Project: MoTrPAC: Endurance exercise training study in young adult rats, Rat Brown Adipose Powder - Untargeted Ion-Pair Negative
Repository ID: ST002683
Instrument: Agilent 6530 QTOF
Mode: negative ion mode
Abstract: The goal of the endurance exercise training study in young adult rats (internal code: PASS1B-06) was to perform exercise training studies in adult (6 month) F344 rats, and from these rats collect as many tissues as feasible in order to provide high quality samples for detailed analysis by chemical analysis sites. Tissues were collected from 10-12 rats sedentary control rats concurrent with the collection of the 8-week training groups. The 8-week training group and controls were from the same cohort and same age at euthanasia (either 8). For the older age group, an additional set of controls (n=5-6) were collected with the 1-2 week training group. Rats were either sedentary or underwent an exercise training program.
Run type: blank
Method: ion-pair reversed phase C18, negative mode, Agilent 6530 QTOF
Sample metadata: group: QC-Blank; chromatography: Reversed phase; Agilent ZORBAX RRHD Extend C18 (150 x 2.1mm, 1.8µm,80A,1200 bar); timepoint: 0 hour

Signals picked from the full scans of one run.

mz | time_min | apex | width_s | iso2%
590.977 | 7.64 | 1.3e3 | 6 | -
648.968 | 7.64 | 1.2e3 | 17 | -
232.870 | 7.64 | 1.2e3 | 9 | -
103.041 | 7.66 | 3.0e3 | 9 | -
343.033 | 7.66 | 2.6e3 | 33 | -
261.030 | 7.66 | 2.5e3 | 15 | -
119.036 | 7.66 | 2.2e3 | 42 | -
359.031 | 7.66 | 2.1e3 | 37 | -
345.016 | 7.66 | 2.0e3 | 23 | -
225.995 | 7.66 | 1.9e3 | 46 | -
437.930 | 7.66 | 1.7e3 | 14 | -
632.957 | 7.66 | 1.5e3 | 14 | -
385.008 | 7.67 | 2.0e3 | 8 | -
385.964 | 7.67 | 1.6e3 | 9 | -
762.963 | 7.67 | 1.6e3 | 36 | -
133.925 | 7.67 | 1.4e3 | 40 | -
536.913 | 7.67 | 1.4e3 | 6 | -
590.117 | 7.67 | 1.3e3 | 16 | -
460.123 | 7.67 | 1.3e3 | 12 | -
631.027 | 7.67 | 1.3e3 | 11 | -
756.950 | 7.67 | 1.2e3 | 10 | -
215.186 | 7.69 | 2.6e3 | 20 | -
458.967 | 7.69 | 1.9e3 | 16 | -
402.976 | 7.69 | 1.9e3 | 9 | -
188.018 | 7.69 | 1.6e3 | 11 | -
470.031 | 7.69 | 1.6e3 | 23 | -
557.972 | 7.69 | 1.5e3 | 82 | -
792.994 | 7.69 | 1.4e3 | 31 | -
636.149 | 7.69 | 1.3e3 | 16 | -
828.970 | 7.69 | 1.3e3 | 22 | -
614.980 | 7.69 | 1.3e3 | 9 | -
416.935 | 7.69 | 1.2e3 | 13 | -
603.922 | 7.69 | 1.2e3 | 15 | -
471.006 | 7.69 | 1.2e3 | 9 | -
610.917 | 7.69 | 1.2e3 | 13 | -
710.993 | 7.71 | 2.7e3 | 72 | -
467.012 | 7.71 | 2.1e3 | 13 | -
392.140 | 7.71 | 2.0e3 | 21 | -
566.971 | 7.71 | 2.0e3 | 10 | -
660.167 | 7.71 | 1.7e3 | 19 | -
